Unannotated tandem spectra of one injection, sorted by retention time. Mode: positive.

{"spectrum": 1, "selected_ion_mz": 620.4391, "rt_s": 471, "productMz": [83.086, 99.994, 164.931, 184.072, 191.954, 252.277, 269.941, 277.134, 288.935, 289.942, 331.994, 341.298, 415.968, 455.988, 475.990, 477.995, 494.021, 540.004, 558.016, 559.023, 571.558, 620.444], "height": [45, 33, 33, 49, 34, 35, 59, 35, 37, 59, 34, 41, 40, 65, 60, 76, 38, 62, 78, 34, 36, 100]}

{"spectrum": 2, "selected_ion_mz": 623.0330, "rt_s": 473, "productMz": [102.091, 173.024, 184.075, 237.046, 247.945, 248.984, 282.284, 326.835, 393.980, 396.363, 439.402, 455.991, 475.989, 481.247, 488.302, 539.070, 540.000, 558.010, 619.451, 620.445, 621.425, 623.037], "height": [20, 18, 24, 18, 17, 22, 20, 21, 20, 19, 21, 27, 26, 18, 17, 23, 59, 45, 23, 31, 21, 100]}

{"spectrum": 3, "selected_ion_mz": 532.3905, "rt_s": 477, "productMz": [107.966, 136.053, 184.072, 189.125, 198.125, 217.911, 225.989, 257.169, 270.951, 280.833, 288.172, 296.865, 306.835, 311.267, 328.177, 343.229, 363.301, 393.168, 395.398, 429.191, 449.008, 532.390], "height": [37, 33, 41, 43, 34, 33, 33, 34, 28, 35, 28, 37, 39, 47, 33, 33, 30, 30, 37, 33, 38, 100]}

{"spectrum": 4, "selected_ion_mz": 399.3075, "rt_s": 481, "productMz": [81.071, 107.084, 109.103, 110.975, 120.937, 123.120, 184.076, 185.079, 219.100, 237.110, 283.259, 284.311, 314.106, 322.315, 328.083, 342.672, 345.091, 351.259, 356.153, 376.436, 384.415, 399.308], "height": [11, 6, 12, 10, 8, 9, 7, 8, 6, 8, 7, 7, 7, 8, 9, 7, 8, 8, 9, 9, 9, 100]}

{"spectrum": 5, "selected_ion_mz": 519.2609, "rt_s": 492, "productMz": [103.041, 136.053, 164.931, 184.074, 219.065, 227.123, 230.092, 243.222, 251.129, 262.124, 307.103, 309.096, 357.163, 363.157, 363.183, 364.166, 401.305, 419.226, 425.184, 478.316, 517.361, 519.261], "height": [13, 12, 13, 26, 11, 12, 11, 11, 13, 14, 17, 13, 11, 12, 12, 23, 12, 12, 12, 12, 12, 100]}

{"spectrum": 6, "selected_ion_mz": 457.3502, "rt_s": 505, "productMz": [85.103, 109.103, 141.058, 145.061, 179.045, 183.102, 192.070, 197.122, 199.959, 201.066, 233.151, 242.281, 281.136, 283.032, 323.180, 329.168, 382.345, 393.333, 413.802, 438.373, 438.407, 457.348], "height": [11, 13, 12, 10, 12, 8, 8, 9, 8, 9, 11, 7, 8, 10, 9, 11, 9, 9, 10, 9, 11, 100]}

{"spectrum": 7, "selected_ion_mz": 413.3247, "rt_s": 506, "productMz": [100.049, 108.080, 136.064, 145.104, 157.102, 159.112, 170.819, 184.073, 187.225, 215.103, 223.109, 264.269, 283.267, 302.049, 324.335, 395.113, 410.480, 413.323], "height": [11, 11, 11, 10, 15, 13, 11, 17, 11, 12, 12, 13, 11, 6, 8, 16, 10, 100]}

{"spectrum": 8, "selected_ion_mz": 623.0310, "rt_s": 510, "productMz": [121.101, 178.014, 184.073, 227.956, 251.094, 264.271, 265.273, 282.267, 283.283, 286.202, 309.946, 393.984, 395.963, 416.029, 443.319, 455.992, 476.050, 540.010, 541.034, 558.023, 621.414, 623.031], "height": [26, 22, 25, 19, 21, 53, 22, 21, 19, 21, 22, 18, 36, 20, 21, 32, 22, 100, 18, 45, 32, 49]}

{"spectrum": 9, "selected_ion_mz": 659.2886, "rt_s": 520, "productMz": [105.071, 127.073, 133.085, 184.077, 184.882, 230.159, 301.141, 321.136, 357.152, 416.771, 426.966, 495.266, 526.180, 551.315, 553.273, 565.028, 583.245, 639.316, 640.319, 644.102, 656.430, 659.285], "height": [14, 12, 12, 27, 10, 10, 11, 19, 11, 13, 12, 14, 11, 11, 12, 12, 13, 11, 10, 12, 13, 100]}

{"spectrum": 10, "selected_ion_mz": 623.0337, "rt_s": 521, "productMz": [115.007, 123.114, 126.093, 168.004, 195.151, 215.071, 251.807, 252.266, 264.270, 265.275, 270.984, 271.197, 329.958, 353.956, 425.206, 434.963, 477.992, 478.983, 540.007, 541.011, 570.276, 623.036], "height": [20, 20, 22, 19, 20, 19, 23, 24, 48, 33, 19, 19, 19, 33, 21, 20, 55, 24, 84, 27, 20, 100]}

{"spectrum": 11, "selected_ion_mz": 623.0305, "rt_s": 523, "productMz": [184.074, 186.073, 264.264, 265.270, 281.056, 292.919, 293.205, 336.947, 344.936, 391.978, 393.970, 413.972, 433.149, 475.992, 476.987, 477.991, 540.011, 540.067, 559.005, 620.495, 621.310, 623.036], "height": [32, 34, 45, 90, 40, 32, 33, 32, 32, 31, 73, 41, 32, 40, 50, 57, 100, 39, 56, 33, 56, 88]}

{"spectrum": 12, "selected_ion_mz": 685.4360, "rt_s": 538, "productMz": [109.097, 137.005, 146.982, 181.085, 184.075, 216.157, 225.174, 242.284, 250.169, 264.266, 279.223, 282.277, 337.172, 345.165, 425.288, 430.205, 504.422, 552.791, 561.480, 608.394, 650.500, 685.438], "height": [12, 8, 8, 8, 17, 11, 10, 9, 7, 8, 9, 8, 8, 8, 8, 12, 10, 11, 8, 8, 9, 100]}

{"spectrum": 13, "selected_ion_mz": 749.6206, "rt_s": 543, "productMz": [59.090, 97.100, 111.080, 123.113, 163.062, 177.108, 182.127, 184.073, 185.079, 186.078, 327.262, 406.346, 406.935, 577.508, 604.536, 605.552, 605.609, 606.554, 607.559, 609.467, 634.626, 638.619], "height": [8, 8, 7, 14, 8, 7, 8, 100, 22, 11, 8, 7, 7, 12, 15, 11, 8, 14, 9, 9, 8, 8]}

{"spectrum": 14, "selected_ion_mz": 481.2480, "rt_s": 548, "productMz": [109.109, 123.118, 131.079, 148.971, 188.101, 224.101, 226.255, 238.204, 275.076, 282.314, 285.946, 286.312, 293.086, 309.215, 316.107, 331.190, 338.249, 342.213, 421.365, 425.183, 426.195, 481.247], "height": [12, 13, 13, 15, 13, 10, 12, 12, 13, 13, 14, 18, 12, 11, 13, 10, 10, 11, 13, 17, 15, 100]}

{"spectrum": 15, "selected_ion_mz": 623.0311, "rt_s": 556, "productMz": [134.087, 146.100, 193.099, 200.176, 212.913, 232.088, 252.277, 264.268, 265.279, 289.948, 340.358, 368.167, 392.025, 393.976, 438.769, 455.979, 475.998, 477.986, 540.007, 541.007, 558.019, 623.032], "height": [31, 28, 32, 31, 38, 29, 28, 94, 45, 30, 28, 28, 34, 44, 28, 32, 44, 29, 33, 39, 78, 100]}

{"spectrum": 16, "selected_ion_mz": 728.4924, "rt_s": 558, "productMz": [117.093, 118.093, 145.109, 184.075, 232.160, 233.181, 275.733, 331.224, 336.665, 337.270, 349.228, 369.144, 587.463, 587.526, 588.474, 589.529, 663.492, 685.435, 686.434, 713.598, 726.518, 728.497], "height": [17, 10, 10, 100, 11, 10, 12, 11, 11, 11, 13, 11, 35, 14, 19, 13, 12, 65, 22, 12, 18, 17]}

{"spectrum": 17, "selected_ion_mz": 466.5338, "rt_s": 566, "productMz": [123.118, 148.927, 158.941, 167.072, 181.037, 184.042, 184.072, 214.252, 230.240, 240.233, 242.280, 272.793, 273.115, 311.299, 313.149, 327.083, 409.691, 433.182, 454.204, 464.296, 464.694, 466.533], "height": [7, 9, 6, 10, 7, 6, 7, 9, 8, 6, 6, 7, 8, 8, 8, 6, 7, 7, 6, 6, 6, 100]}

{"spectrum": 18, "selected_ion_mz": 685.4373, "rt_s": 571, "productMz": [52.933, 117.090, 147.058, 157.125, 164.011, 175.093, 190.898, 217.142, 227.198, 281.243, 320.217, 339.289, 377.247, 417.246, 418.270, 439.406, 500.372, 615.302, 622.517, 667.461, 683.669, 685.436], "height": [16, 17, 15, 11, 13, 12, 11, 13, 13, 11, 11, 11, 11, 18, 12, 13, 12, 12, 12, 11, 11, 100]}

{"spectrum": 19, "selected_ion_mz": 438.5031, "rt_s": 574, "productMz": [87.042, 95.086, 133.087, 133.103, 157.149, 172.987, 184.071, 186.228, 188.009, 249.214, 256.150, 270.271, 277.058, 279.970, 282.287, 283.213, 297.266, 312.323, 395.325, 399.257, 436.394, 438.503], "height": [12, 19, 10, 12, 11, 10, 11, 10, 11, 10, 9, 9, 12, 8, 11, 8, 11, 12, 9, 11, 14, 100]}

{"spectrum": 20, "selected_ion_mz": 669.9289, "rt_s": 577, "productMz": [88.047, 99.083, 101.067, 157.127, 170.193, 171.099, 200.120, 203.128, 205.130, 213.243, 229.145, 258.161, 261.170, 283.106, 297.262, 371.163, 415.225, 503.301, 515.315, 575.365, 668.415, 669.928], "height": [16, 16, 20, 22, 16, 16, 100, 38, 21, 18, 21, 22, 20, 17, 16, 20, 17, 16, 20, 17, 16, 56]}

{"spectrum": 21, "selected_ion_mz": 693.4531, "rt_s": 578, "productMz": [93.069, 163.149, 171.099, 179.950, 184.074, 211.104, 212.090, 212.206, 219.174, 227.120, 235.104, 239.246, 248.201, 294.135, 353.221, 368.346, 437.213, 605.396, 653.102, 674.964, 691.515, 693.449], "height": [12, 13, 13, 15, 24, 13, 13, 12, 13, 13, 15, 13, 12, 12, 13, 15, 26, 12, 14, 13, 45, 100]}

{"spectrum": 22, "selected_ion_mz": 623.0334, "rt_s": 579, "productMz": [95.085, 137.135, 163.151, 215.167, 264.268, 282.007, 282.278, 310.912, 331.950, 396.090, 396.157, 413.972, 455.374, 476.989, 477.991, 538.014, 540.003, 558.019, 590.706, 620.292, 620.421, 623.034], "height": [19, 21, 18, 22, 89, 18, 18, 19, 24, 22, 19, 22, 24, 20, 88, 18, 92, 29, 20, 23, 19, 100]}

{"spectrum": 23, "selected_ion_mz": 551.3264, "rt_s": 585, "productMz": [63.007, 95.008, 99.089, 110.102, 206.114, 224.241, 245.188, 264.269, 278.293, 282.275, 284.737, 298.350, 309.197, 384.279, 398.427, 413.268, 452.346, 459.404, 475.291, 535.039, 535.453, 551.325], "height": [4, 4, 6, 4, 5, 4, 4, 17, 4, 7, 4, 4, 4, 4, 4, 4, 4, 4, 4, 4, 4, 100]}

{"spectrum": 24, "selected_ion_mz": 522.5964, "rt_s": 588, "productMz": [95.089, 118.086, 138.052, 149.022, 177.063, 180.115, 184.072, 187.002, 191.137, 193.118, 237.104, 256.261, 270.318, 282.280, 298.353, 303.273, 362.202, 465.221, 517.108, 518.549, 520.582, 522.597], "height": [9, 13, 11, 18, 10, 8, 12, 9, 12, 11, 9, 12, 9, 11, 8, 11, 16, 8, 8, 8, 15, 100]}

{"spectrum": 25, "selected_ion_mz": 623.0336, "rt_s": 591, "productMz": [141.164, 168.014, 207.155, 234.108, 239.209, 248.984, 253.903, 264.268, 265.270, 282.276, 299.309, 393.976, 413.972, 476.007, 477.995, 538.001, 540.009, 541.008, 558.024, 620.409, 621.417, 623.033], "height": [21, 23, 21, 19, 20, 21, 22, 100, 74, 24, 19, 30, 23, 21, 34, 20, 68, 28, 35, 20, 20, 38]}

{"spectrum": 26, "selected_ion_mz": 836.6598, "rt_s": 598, "productMz": [87.106, 123.120, 163.116, 173.084, 184.074, 184.115, 186.069, 227.198, 251.060, 316.167, 331.191, 436.423, 467.140, 535.560, 575.495, 599.509, 650.504, 776.584, 780.582, 833.596, 834.625, 836.659], "height": [12, 13, 11, 12, 100, 13, 13, 13, 14, 13, 11, 13, 11, 12, 11, 13, 12, 12, 36, 12, 12, 48]}

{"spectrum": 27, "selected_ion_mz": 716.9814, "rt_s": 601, "productMz": [87.045, 108.086, 117.089, 131.091, 137.105, 166.128, 175.138, 184.073, 185.074, 200.119, 203.126, 229.144, 233.178, 242.281, 261.172, 417.250, 436.291, 574.485, 575.505, 576.507, 577.519, 578.525], "height": [30, 10, 9, 10, 10, 9, 15, 100, 11, 15, 14, 18, 24, 13, 12, 13, 13, 8, 32, 30, 72, 29]}

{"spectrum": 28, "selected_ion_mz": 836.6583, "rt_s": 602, "productMz": [173.078, 184.077, 185.075, 207.988, 242.847, 244.918, 268.004, 279.961, 305.163, 449.333, 484.169, 527.352, 575.514, 599.532, 642.630, 653.596, 710.513, 721.468, 780.539, 780.563, 781.568, 836.661], "height": [15, 32, 18, 15, 15, 15, 27, 17, 15, 18, 17, 15, 20, 16, 14, 15, 16, 14, 30, 14, 24, 100]}

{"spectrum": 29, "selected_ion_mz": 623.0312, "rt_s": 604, "productMz": [123.873, 174.142, 176.060, 184.067, 185.149, 242.284, 252.269, 264.268, 268.933, 282.277, 284.286, 286.323, 288.010, 361.912, 365.232, 477.990, 540.010, 558.009, 573.353, 621.417, 621.525, 623.034], "height": [12, 15, 13, 15, 14, 20, 18, 100, 14, 39, 13, 12, 16, 12, 13, 20, 19, 21, 12, 14, 13, 36]}

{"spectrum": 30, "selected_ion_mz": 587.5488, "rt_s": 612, "productMz": [81.075, 125.004, 157.125, 169.155, 184.077, 207.097, 211.136, 278.138, 303.118, 316.079, 326.300, 328.919, 363.199, 401.234, 421.361, 435.113, 445.138, 545.361, 546.360, 549.496, 567.545, 587.548], "height": [5, 6, 5, 5, 5, 6, 6, 6, 6, 5, 5, 5, 5, 5, 5, 6, 5, 7, 9, 5, 5, 100]}

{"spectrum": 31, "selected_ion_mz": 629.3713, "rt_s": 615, "productMz": [100.113, 117.092, 127.066, 171.136, 177.090, 184.083, 233.175, 264.268, 335.211, 337.161, 346.299, 356.078, 358.366, 453.353, 457.302, 461.332, 465.191, 481.979, 585.547, 609.379, 627.427, 629.373], "height": [7, 8, 7, 5, 5, 6, 5, 7, 5, 5, 6, 5, 5, 5, 7, 6, 6, 6, 6, 5, 6, 100]}

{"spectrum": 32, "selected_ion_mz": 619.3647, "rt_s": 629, "productMz": [84.082, 149.131, 190.028, 252.269, 258.110, 264.269, 265.275, 283.283, 310.309, 352.950, 446.862, 479.012, 514.147, 540.007, 541.001, 558.018, 581.413, 616.521, 616.583, 617.389, 617.582, 619.368], "height": [33, 31, 38, 32, 30, 94, 30, 35, 35, 30, 31, 31, 33, 100, 46, 44, 32, 34, 30, 46, 34, 57]}

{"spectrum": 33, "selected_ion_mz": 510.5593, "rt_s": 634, "productMz": [88.049, 118.948, 133.089, 207.822, 208.131, 254.282, 255.284, 256.265, 257.265, 258.276, 271.270, 283.175, 318.796, 353.962, 426.796, 426.830, 463.282, 466.367, 492.554, 493.551, 508.545, 508.580], "height": [11, 12, 11, 12, 12, 17, 12, 33, 12, 10, 12, 12, 10, 11, 17, 11, 10, 11, 21, 13, 100, 63]}

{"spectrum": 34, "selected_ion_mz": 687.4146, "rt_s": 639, "productMz": [95.095, 109.096, 177.108, 342.308, 349.202, 373.026, 376.085, 377.208, 384.240, 397.269, 405.221, 440.331, 481.294, 505.323, 555.059, 603.289, 669.423, 682.114, 685.103, 685.253, 685.429, 687.413], "height": [13, 12, 12, 18, 12, 15, 12, 12, 14, 15, 15, 11, 14, 13, 13, 13, 16, 13, 12, 20, 21, 100]}

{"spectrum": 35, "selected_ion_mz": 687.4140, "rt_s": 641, "productMz": [109.107, 131.036, 158.133, 164.084, 165.053, 177.105, 178.109, 185.076, 203.132, 207.108, 242.282, 326.177, 335.706, 425.295, 533.353, 545.416, 585.537, 653.575, 682.920, 684.433, 685.428, 687.414], "height": [14, 15, 14, 12, 15, 12, 12, 13, 15, 15, 12, 13, 18, 14, 14, 12, 13, 14, 13, 14, 23, 100]}

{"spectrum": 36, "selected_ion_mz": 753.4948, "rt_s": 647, "productMz": [117.093, 120.966, 146.093, 155.105, 184.073, 200.122, 221.147, 255.168, 342.316, 549.333, 551.497, 583.361, 597.479, 617.508, 625.357, 639.388, 709.381, 710.384, 711.374, 711.447, 712.375, 753.501], "height": [14, 14, 12, 15, 100, 14, 13, 13, 12, 11, 12, 11, 11, 14, 11, 19, 57, 34, 18, 16, 31, 16]}

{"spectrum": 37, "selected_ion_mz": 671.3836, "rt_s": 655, "productMz": [109.099, 137.112, 145.088, 166.100, 182.082, 203.129, 233.164, 308.227, 331.209, 333.844, 369.343, 372.245, 473.275, 501.338, 520.161, 537.462, 565.426, 588.535, 615.677, 669.446, 669.490, 671.383], "height": [6, 6, 7, 8, 6, 7, 7, 6, 7, 7, 7, 7, 7, 7, 6, 6, 7, 7, 7, 6, 6, 100]}

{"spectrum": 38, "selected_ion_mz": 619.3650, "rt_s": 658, "productMz": [77.038, 80.946, 142.127, 191.175, 195.012, 243.287, 245.291, 264.270, 267.942, 351.960, 352.807, 353.947, 422.149, 476.003, 477.994, 540.001, 571.368, 571.562, 574.346, 616.548, 617.598, 619.371], "height": [36, 38, 37, 30, 35, 41, 40, 52, 53, 31, 39, 33, 35, 37, 58, 40, 44, 32, 31, 35, 62, 100]}

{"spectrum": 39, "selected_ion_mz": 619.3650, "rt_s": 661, "productMz": [107.970, 168.081, 184.890, 217.128, 249.104, 264.273, 273.253, 282.276, 307.288, 309.332, 309.949, 310.306, 477.991, 497.275, 540.013, 557.544, 574.350, 616.567, 617.455, 617.511, 617.554, 619.369], "height": [36, 31, 30, 27, 28, 47, 34, 30, 36, 27, 34, 36, 49, 41, 34, 28, 40, 58, 46, 50, 47, 100]}

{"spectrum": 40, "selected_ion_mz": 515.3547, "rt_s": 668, "productMz": [95.085, 135.002, 169.993, 172.013, 232.226, 241.980, 256.263, 262.864, 283.276, 318.787, 329.835, 330.019, 353.244, 354.811, 370.811, 425.266, 469.310, 470.134, 511.518, 512.564, 513.426, 515.358], "height": [9, 12, 12, 13, 13, 11, 9, 9, 13, 15, 9, 18, 14, 9, 10, 13, 13, 15, 9, 9, 9, 100]}

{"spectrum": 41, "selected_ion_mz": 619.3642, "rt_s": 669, "productMz": [81.069, 124.089, 206.900, 245.120, 262.249, 264.270, 272.921, 338.355, 393.975, 417.225, 426.013, 469.002, 475.991, 495.501, 515.351, 516.372, 540.003, 540.886, 562.318, 616.572, 617.433, 619.371], "height": [24, 25, 29, 29, 22, 55, 21, 23, 23, 22, 25, 30, 28, 28, 30, 21, 25, 23, 28, 26, 25, 100]}

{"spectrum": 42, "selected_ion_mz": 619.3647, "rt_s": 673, "productMz": [185.152, 252.261, 262.260, 263.161, 264.266, 280.263, 283.283, 393.964, 429.322, 448.773, 487.468, 497.286, 506.375, 541.020, 558.017, 558.892, 616.525, 616.568, 617.246, 617.393, 617.577, 619.367], "height": [30, 26, 30, 28, 100, 25, 26, 30, 24, 34, 25, 38, 26, 24, 34, 25, 28, 24, 26, 48, 26, 100]}

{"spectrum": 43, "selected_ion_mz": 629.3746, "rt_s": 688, "productMz": [49.902, 111.116, 162.052, 214.987, 317.210, 331.202, 373.230, 374.119, 415.341, 423.470, 429.303, 453.113, 453.329, 496.286, 497.281, 503.834, 543.341, 545.864, 618.073, 620.378, 627.563, 629.375], "height": [5, 4, 5, 4, 4, 4, 5, 4, 5, 4, 4, 4, 4, 4, 6, 4, 5, 4, 4, 5, 4, 100]}

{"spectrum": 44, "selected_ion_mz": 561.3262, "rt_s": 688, "productMz": [90.979, 109.105, 182.071, 199.092, 244.844, 258.098, 268.308, 279.197, 282.278, 310.313, 327.346, 341.200, 346.108, 501.308, 514.334, 515.316, 518.422, 555.764, 558.584, 559.390, 559.518, 561.326], "height": [10, 12, 15, 12, 11, 14, 12, 11, 18, 21, 13, 11, 11, 10, 10, 13, 12, 14, 12, 44, 100, 64]}

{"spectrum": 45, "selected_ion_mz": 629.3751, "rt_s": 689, "productMz": [109.101, 117.957, 155.113, 214.911, 215.144, 229.220, 233.207, 239.164, 250.252, 282.298, 285.242, 309.003, 367.913, 368.764, 394.274, 443.141, 448.951, 496.274, 501.335, 531.856, 627.383, 629.374], "height": [4, 5, 4, 5, 7, 4, 4, 10, 6, 5, 4, 5, 4, 4, 8, 4, 5, 5, 4, 5, 4, 100]}

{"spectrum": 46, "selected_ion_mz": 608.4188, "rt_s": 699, "productMz": [125.080, 203.123, 216.917, 221.115, 234.957, 250.185, 277.220, 283.260, 302.094, 313.198, 353.319, 389.177, 444.986, 563.719, 565.046, 575.828, 586.981, 592.494, 605.371, 605.405, 606.355, 608.416], "height": [11, 6, 7, 5, 5, 8, 5, 6, 7, 5, 7, 5, 7, 5, 6, 8, 5, 6, 7, 6, 5, 100]}

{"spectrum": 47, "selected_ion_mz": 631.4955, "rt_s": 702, "productMz": [87.046, 141.133, 195.007, 200.908, 289.294, 321.251, 418.254, 460.454, 474.231, 474.312, 475.316, 481.509, 508.965, 530.376, 531.380, 532.373, 547.965, 585.531, 586.439, 587.446, 629.586, 631.489], "height": [14, 13, 13, 16, 13, 14, 15, 16, 13, 68, 12, 16, 13, 100, 23, 14, 13, 16, 41, 22, 13, 51]}

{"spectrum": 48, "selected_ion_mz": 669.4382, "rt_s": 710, "productMz": [80.950, 87.044, 156.139, 165.054, 203.069, 204.127, 215.053, 227.168, 232.908, 242.293, 341.206, 369.989, 485.381, 553.337, 561.014, 571.325, 647.699, 655.070, 666.607, 667.245, 667.383, 669.441], "height": [7, 9, 7, 6, 8, 6, 7, 7, 7, 7, 7, 7, 7, 6, 6, 6, 6, 6, 6, 6, 7, 100]}

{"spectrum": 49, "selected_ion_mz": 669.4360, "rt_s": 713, "productMz": [87.042, 87.057, 117.142, 141.159, 145.087, 149.099, 173.157, 203.125, 221.138, 322.729, 534.340, 586.548, 621.406, 622.432, 629.030, 630.611, 655.232, 666.436, 666.592, 667.630, 667.707, 669.438], "height": [12, 12, 15, 12, 12, 11, 11, 40, 12, 14, 11, 11, 11, 12, 12, 11, 13, 12, 11, 10, 11, 100]}

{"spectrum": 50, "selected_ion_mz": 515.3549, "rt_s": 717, "productMz": [102.093, 158.989, 179.105, 181.958, 197.077, 256.264, 257.835, 284.267, 287.103, 315.199, 318.783, 355.211, 369.728, 381.793, 469.312, 469.344, 471.312, 471.791, 512.505, 513.397, 513.509, 515.353], "height": [7, 8, 6, 8, 8, 13, 8, 12, 7, 8, 7, 7, 7, 10, 10, 7, 7, 7, 8, 7, 10, 100]}

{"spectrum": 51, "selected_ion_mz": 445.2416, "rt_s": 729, "productMz": [168.004, 177.020, 183.073, 184.890, 195.101, 222.041, 247.013, 247.179, 259.169, 298.158, 311.186, 353.114, 353.229, 357.186, 378.298, 382.104, 399.239, 399.297, 400.239, 431.426, 443.127, 445.245], "height": [21, 13, 15, 20, 15, 16, 14, 14, 14, 16, 19, 19, 14, 16, 13, 16, 27, 14, 24, 15, 13, 100]}

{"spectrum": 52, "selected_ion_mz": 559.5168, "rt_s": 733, "productMz": [87.046, 135.002, 162.994, 166.087, 173.039, 191.036, 206.894, 218.049, 280.257, 284.265, 321.335, 328.210, 418.734, 421.235, 437.504, 447.284, 515.326, 539.173, 544.545, 556.363, 557.357, 559.517], "height": [32, 30, 27, 30, 25, 35, 27, 34, 29, 26, 28, 32, 34, 27, 25, 28, 100, 29, 25, 33, 30, 98]}

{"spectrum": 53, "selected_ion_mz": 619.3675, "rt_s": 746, "productMz": [88.053, 101.058, 187.944, 226.950, 248.980, 264.273, 283.251, 308.810, 338.344, 350.315, 351.972, 415.971, 467.739, 549.409, 560.492, 561.491, 573.367, 575.354, 617.347, 617.458, 617.558, 619.366], "height": [14, 12, 11, 12, 12, 23, 13, 10, 13, 11, 15, 13, 11, 11, 21, 12, 18, 13, 10, 10, 12, 100]}

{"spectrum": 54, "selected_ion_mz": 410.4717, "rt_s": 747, "productMz": [114.090, 148.981, 158.964, 173.040, 186.038, 239.145, 263.243, 269.041, 272.052, 287.104, 321.122, 324.236, 344.265, 362.337, 367.265, 368.359, 371.164, 372.165, 374.115, 383.112, 408.430, 410.472], "height": [15, 9, 8, 10, 9, 12, 10, 8, 8, 12, 13, 10, 8, 13, 11, 12, 13, 10, 10, 10, 14, 100]}

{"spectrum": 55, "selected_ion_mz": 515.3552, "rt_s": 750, "productMz": [121.101, 122.024, 150.067, 177.013, 208.883, 224.033, 256.258, 283.270, 284.267, 318.795, 319.811, 371.815, 411.270, 426.801, 443.256, 469.299, 469.338, 512.485, 512.567, 513.265, 513.404, 515.352], "height": [12, 14, 16, 10, 10, 13, 42, 22, 13, 15, 11, 11, 13, 19, 10, 11, 17, 11, 16, 11, 10, 100]}

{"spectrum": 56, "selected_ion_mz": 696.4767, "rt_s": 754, "productMz": [87.044, 90.975, 205.137, 238.030, 255.151, 264.282, 269.249, 311.297, 331.209, 400.995, 539.593, 560.503, 561.510, 561.952, 564.716, 577.533, 582.632, 641.381, 692.476, 694.403, 694.439, 694.622], "height": [6, 7, 6, 8, 7, 6, 6, 7, 7, 6, 6, 100, 19, 7, 6, 7, 7, 7, 9, 6, 7, 7]}

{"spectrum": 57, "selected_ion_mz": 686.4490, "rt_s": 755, "productMz": [87.047, 141.075, 155.084, 157.125, 253.100, 312.335, 336.375, 359.019, 419.024, 459.053, 476.868, 487.273, 559.610, 560.505, 560.555, 561.503, 561.578, 561.982, 563.020, 578.386, 616.568, 645.609], "height": [16, 9, 11, 16, 9, 8, 9, 8, 9, 9, 8, 9, 9, 100, 24, 42, 8, 8, 9, 12, 10, 11]}

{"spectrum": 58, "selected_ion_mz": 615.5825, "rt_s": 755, "productMz": [160.968, 216.968, 224.076, 244.102, 252.180, 267.128, 269.247, 281.061, 283.261, 300.212, 427.148, 444.461, 515.323, 553.920, 555.058, 560.500, 561.500, 573.360, 575.459, 607.323, 613.575, 615.578], "height": [13, 8, 11, 10, 10, 10, 14, 10, 10, 9, 9, 12, 8, 9, 8, 100, 16, 20, 10, 9, 9, 60]}

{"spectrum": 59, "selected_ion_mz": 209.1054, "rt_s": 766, "productMz": [44.953, 82.064, 116.062, 124.089, 133.062, 134.078, 135.092, 149.084, 150.067, 174.090, 178.118, 194.084], "height": [12, 11, 11, 9, 9, 8, 9, 9, 100, 9, 8, 10]}

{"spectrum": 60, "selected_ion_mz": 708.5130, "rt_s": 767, "productMz": [184.074, 188.893, 206.880, 260.246, 495.267, 496.271, 496.311, 526.026, 551.327, 552.335, 567.177, 576.522, 582.456, 592.503, 606.396, 607.390, 608.383, 639.509, 663.450, 664.464, 665.463, 706.457], "height": [25, 16, 14, 12, 43, 38, 13, 11, 100, 24, 12, 11, 13, 12, 11, 56, 65, 21, 85, 36, 24, 11]}

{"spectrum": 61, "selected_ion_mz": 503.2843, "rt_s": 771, "productMz": [153.082, 162.997, 200.072, 226.118, 265.181, 286.814, 293.083, 311.186, 357.190, 358.190, 399.243, 412.275, 415.190, 430.250, 437.230, 438.212, 457.283, 458.290, 500.497, 501.254, 501.345, 503.283], "height": [11, 10, 23, 10, 10, 11, 13, 9, 11, 10, 28, 10, 13, 12, 14, 11, 56, 11, 11, 11, 19, 100]}

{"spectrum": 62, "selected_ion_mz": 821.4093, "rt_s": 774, "productMz": [143.157, 156.082, 157.075, 158.096, 159.129, 162.110, 163.102, 216.917, 228.828, 259.915, 273.204, 452.969, 522.180, 533.331, 681.576, 685.437, 686.434, 686.526, 687.440, 689.466, 689.999, 749.459], "height": [9, 10, 10, 9, 14, 13, 11, 11, 16, 13, 11, 9, 14, 11, 9, 100, 46, 12, 14, 9, 10, 10]}

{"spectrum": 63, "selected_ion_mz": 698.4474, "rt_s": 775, "productMz": [88.049, 130.103, 176.944, 184.072, 215.170, 219.163, 229.135, 255.152, 261.173, 287.181, 288.183, 531.318, 552.330, 560.507, 607.388, 609.404, 664.448, 665.468, 686.630, 696.468, 696.609, 698.454], "height": [32, 37, 22, 31, 27, 23, 22, 24, 27, 24, 32, 21, 26, 100, 22, 22, 27, 25, 21, 21, 24, 21]}

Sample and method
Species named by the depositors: Homo sapiens
Mass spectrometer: maXis
Preparation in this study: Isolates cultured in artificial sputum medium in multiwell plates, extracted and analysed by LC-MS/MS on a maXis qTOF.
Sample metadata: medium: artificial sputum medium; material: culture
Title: CF Strains ASM Media
Repository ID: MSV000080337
